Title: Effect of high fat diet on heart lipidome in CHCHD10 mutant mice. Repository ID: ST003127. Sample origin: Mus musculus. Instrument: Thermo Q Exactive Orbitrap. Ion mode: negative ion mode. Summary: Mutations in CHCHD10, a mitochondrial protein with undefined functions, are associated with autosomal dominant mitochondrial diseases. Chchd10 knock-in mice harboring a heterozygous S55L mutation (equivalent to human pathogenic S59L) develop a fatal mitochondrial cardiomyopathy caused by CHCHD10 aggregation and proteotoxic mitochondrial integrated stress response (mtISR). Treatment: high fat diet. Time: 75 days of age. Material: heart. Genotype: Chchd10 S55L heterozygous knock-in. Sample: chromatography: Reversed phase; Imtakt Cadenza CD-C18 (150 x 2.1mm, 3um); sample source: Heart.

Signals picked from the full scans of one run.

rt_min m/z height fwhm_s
14.96 1080.478 3.5e4 7
14.96 1032.527 3.2e4 6
14.98 995.505 1.2e5 15
14.98 989.491 5.0e4 9
14.98 943.494 4.6e4 11
14.98 1063.492 4.4e4 16
14.98 844.534 3.2e4 14
15.00 895.534 6.1e4 13
15.00 720.490 3.9e4 16
15.00 1013.494 3.5e4 12
15.02 271.054 4.6e4 48
15.02 822.533 3.3e4 9
15.04 944.563 1.6e5 14
15.04 866.546 5.2e4 7
15.06 990.469 1.9e5 13
15.06 1592.067 9.0e4 12
15.06 912.453 7.4e4 15
15.06 900.490 5.3e4 16
15.06 893.532 4.5e4 7
15.06 1029.540 4.2e4 8
15.06 935.441 4.0e4 12
15.06 969.473 3.8e4 9
15.06 1045.421 3.4e4 9
15.06 961.550 3.3e4 15
15.06 896.537 3.2e4 11
15.08 769.503 3.7e5 12
15.08 916.465 1.9e5 13
15.08 849.504 1.6e5 12
15.08 870.469 1.5e5 13
15.08 884.484 1.4e5 12
15.08 893.565 9.5e4 22
15.08 938.457 9.2e4 13
15.08 974.452 7.5e4 13
15.08 808.550 7.2e4 12
15.08 932.441 6.8e4 13
15.08 973.441 6.4e4 9
15.08 710.477 5.8e4 12
15.08 1012.551 5.2e4 13
15.08 863.562 5.1e4 16
15.08 929.442 4.9e4 13
15.08 1006.443 4.6e4 11
15.08 1002.430 3.7e4 11
15.09 527.452 1.8e5 11
15.09 984.454 1.3e5 13
15.09 1596.003 6.0e4 11
15.09 1000.428 5.1e4 13
15.09 393.171 3.5e4 20
15.09 1024.448 3.5e4 11
15.11 543.438 3.8e5 11
15.11 526.447 3.0e5 12
15.11 844.466 2.1e5 13
15.11 939.473 1.8e5 13
15.11 516.418 1.4e5 12
15.11 1574.021 1.4e5 9
15.11 892.531 1.2e5 12
15.11 906.467 8.9e4 13
15.11 956.463 7.7e4 15
15.11 1007.460 7.5e4 14
15.11 1052.440 6.6e4 14
15.11 887.460 5.8e4 11
15.11 594.434 5.7e4 11
15.11 595.439 4.6e4 8
15.11 837.491 3.7e4 14
15.11 1475.058 3.7e4 7
15.11 999.427 3.4e4 8
15.13 991.477 7.9e4 15
15.13 934.438 6.6e4 14
15.13 1058.457 6.0e4 13
15.13 1001.439 5.5e4 11
15.13 936.437 3.9e4 13
15.13 1069.426 3.6e4 13
15.13 1042.433 3.4e4 7
15.15 802.549 1.6e5 31
15.15 750.540 1.3e5 13
15.15 812.485 9.4e4 13
15.15 764.524 6.5e4 13
15.15 875.483 3.8e4 12
15.15 955.445 3.6e4 8
15.15 937.519 3.4e4 12
15.17 758.498 2.7e5 14
15.17 832.514 2.3e5 14
15.17 765.577 1.8e5 12
15.17 869.527 9.7e4 15
15.17 723.522 5.4e4 11
15.17 821.535 4.4e4 11
15.17 673.526 4.0e4 14
15.17 931.497 3.8e4 7
15.17 834.565 3.8e4 25
15.17 880.472 3.5e4 8
15.17 780.479 3.3e4 7
15.17 793.513 3.3e4 14
15.19 795.518 1.5e5 13
15.19 863.507 5.3e4 6
15.19 1041.430 3.7e4 13
15.23 1398.810 1.0e5 12
15.23 821.471 6.1e4 8
15.25 804.480 1.4e5 13
15.25 1022.495 3.2e4 20
15.27 901.579 5.3e4 9
15.27 1048.513 4.7e4 6
15.27 1568.068 4.5e4 12
15.27 902.511 4.1e4 19
15.27 1093.496 3.6e4 17
15.29 1081.481 4.5e4 16
15.29 996.512 3.8e4 7
15.29 1109.479 3.8e4 19
15.29 1037.482 3.6e4 19
15.31 767.540 1.1e5 14
15.31 952.505 1.0e5 16
15.31 959.525 1.0e5 15
15.31 1041.490 7.6e4 16
15.31 967.639 5.5e4 17
15.31 744.497 5.2e4 11
15.33 784.513 3.1e5 12
15.33 858.565 1.2e5 13
15.33 972.493 8.7e4 13
15.33 940.539 8.4e4 15
15.33 1098.512 6.7e4 14
15.33 870.584 5.1e4 14
15.33 362.875 4.9e4 9
15.33 1100.514 4.1e4 5
15.35 946.521 8.4e4 19
15.35 1049.513 5.0e4 14
15.35 977.491 3.2e4 12
15.37 956.517 2.5e5 15
15.37 910.521 2.4e5 15
15.37 886.516 1.9e5 16
15.37 973.499 9.6e4 15
15.37 1566.963 8.5e4 143
15.37 1014.501 8.1e4 16
15.37 1092.492 7.5e4 17
15.37 206.892 6.3e4 12
15.37 971.494 6.3e4 19
15.37 768.545 4.7e4 7
15.37 998.476 4.4e4 10
15.37 1110.471 4.4e4 14
15.37 1017.488 3.7e4 7
15.39 878.530 2.4e5 15
15.39 979.525 2.0e5 19
15.39 828.481 2.0e5 12
15.39 820.511 1.8e5 15
15.39 1030.523 1.8e5 15
15.39 1024.505 1.5e5 16
15.39 828.645 1.4e5 12
15.39 978.509 1.3e5 14
15.39 823.550 1.3e5 13
15.39 974.490 1.2e5 10
15.39 828.628 1.0e5 10
15.39 790.539 9.3e4 16
15.39 1042.481 8.8e4 12
15.39 954.505 7.9e4 17
15.39 1040.480 7.2e4 10
15.39 1013.496 7.0e4 16
15.39 207.143 6.8e4 12
15.39 206.642 6.6e4 13
15.39 1046.495 6.6e4 9
15.39 960.530 5.9e4 14
15.39 1085.474 4.6e4 14
15.39 943.546 4.5e4 19
15.39 1115.499 4.1e4 13
15.41 760.492 3.5e5 13
15.41 766.537 2.9e5 12
15.41 901.508 9.4e4 20
15.41 813.549 8.8e4 12
15.41 928.485 6.9e4 8
15.41 828.497 6.8e4 12
15.41 1094.497 5.3e4 10
15.41 1039.483 4.4e4 17
15.41 1008.528 3.8e4 10
15.41 803.553 3.8e4 8
15.43 928.527 1.1e5 20
15.43 969.492 6.6e4 15
15.43 903.506 4.8e4 21
15.43 953.508 4.7e4 7
15.45 1047.510 9.0e4 17
15.45 942.541 7.7e4 19
15.45 930.488 4.3e4 16
15.45 1057.470 3.5e4 6
15.47 232.931 3.4e4 6
15.48 812.546 1.8e5 10
15.48 686.476 7.5e4 11
15.48 1576.073 5.2e4 8
15.48 836.523 4.3e4 11
15.48 982.528 3.9e4 7
15.48 1493.015 3.8e4 7
15.48 226.995 3.8e4 7
15.50 1527.061 1.1e5 9
15.50 875.459 9.6e4 12
15.50 909.550 7.5e4 11
15.50 868.530 7.0e4 15
15.50 1597.053 4.9e4 11
15.50 966.452 4.8e4 16
15.50 845.425 4.4e4 11
15.52 830.481 3.5e5 11
15.52 926.591 1.0e5 11
15.52 843.480 6.0e4 9
15.52 832.485 4.9e4 8
15.52 945.566 3.4e4 13
15.52 886.431 3.3e4 9
15.54 881.477 2.6e5 11
